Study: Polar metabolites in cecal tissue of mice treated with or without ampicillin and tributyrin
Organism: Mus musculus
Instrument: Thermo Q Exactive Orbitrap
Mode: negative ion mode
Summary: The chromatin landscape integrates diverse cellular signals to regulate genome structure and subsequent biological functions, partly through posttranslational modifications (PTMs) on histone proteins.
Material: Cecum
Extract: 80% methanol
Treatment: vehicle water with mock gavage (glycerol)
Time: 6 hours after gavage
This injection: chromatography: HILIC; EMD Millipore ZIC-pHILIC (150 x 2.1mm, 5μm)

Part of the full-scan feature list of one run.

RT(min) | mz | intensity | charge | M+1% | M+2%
3.35 | 102.056 | 2.6e5 | 1 | 6 | -
3.35 | 71.014 | 6.9e4 | - | - | -
3.35 | 736.493 | 4.6e4 | - | - | -
3.38 | 153.019 | 3.9e5 | 1 | 8 | -
3.38 | 60.931 | 4.6e4 | - | - | -
3.38 | 555.273 | 1.2e5 | - | - | -
3.38 | 740.524 | 1.0e5 | 1 | 49 | -
3.38 | 739.512 | 6.9e4 | - | - | -
3.38 | 869.575 | 5.9e4 | - | - | -
3.41 | 61.009 | 1.4e5 | - | - | -
3.41 | 866.556 | 1.1e5 | - | - | -
3.41 | 816.540 | 8.4e4 | - | - | -
3.41 | 699.495 | 8.3e4 | - | - | -
3.41 | 454.305 | 7.0e4 | - | - | -
3.41 | 721.505 | 6.2e4 | - | - | -
3.41 | 531.273 | 4.6e4 | - | - | -
3.41 | 758.570 | 4.3e4 | - | - | -
3.44 | 93.009 | 6.8e4 | - | - | -
3.44 | 765.528 | 8.8e4 | - | - | -
3.44 | 509.289 | 8.4e4 | 1 | 31 | -
3.44 | 763.512 | 8.0e4 | - | - | -
3.44 | 810.566 | 5.5e4 | - | - | -
3.44 | 556.277 | 4.3e4 | - | - | -
3.47 | 91.030 | 3.0e5 | - | - | -
3.47 | 61.008 | 1.3e5 | - | - | -
3.47 | 179.056 | 8.4e4 | - | - | -
3.47 | 553.284 | 1.1e5 | - | - | -
3.47 | 511.305 | 4.2e4 | 1 | 38 | -
3.50 | 256.101 | 8.6e4 | - | - | -
3.50 | 211.084 | 4.8e4 | - | - | -
3.50 | 453.301 | 2.1e5 | - | - | -
3.50 | 698.486 | 4.9e4 | - | - | -
3.50 | 817.544 | 4.5e4 | - | - | -
3.53 | 120.057 | 2.0e5 | - | - | -
3.53 | 822.578 | 1.2e5 | - | - | -
3.56 | 93.009 | 6.9e4 | - | - | -
3.56 | 202.054 | 6.6e4 | - | - | -
3.59 | 161.083 | 5.7e4 | - | - | -
3.59 | 793.543 | 5.9e4 | - | - | -
3.59 | 867.559 | 5.8e4 | - | - | -
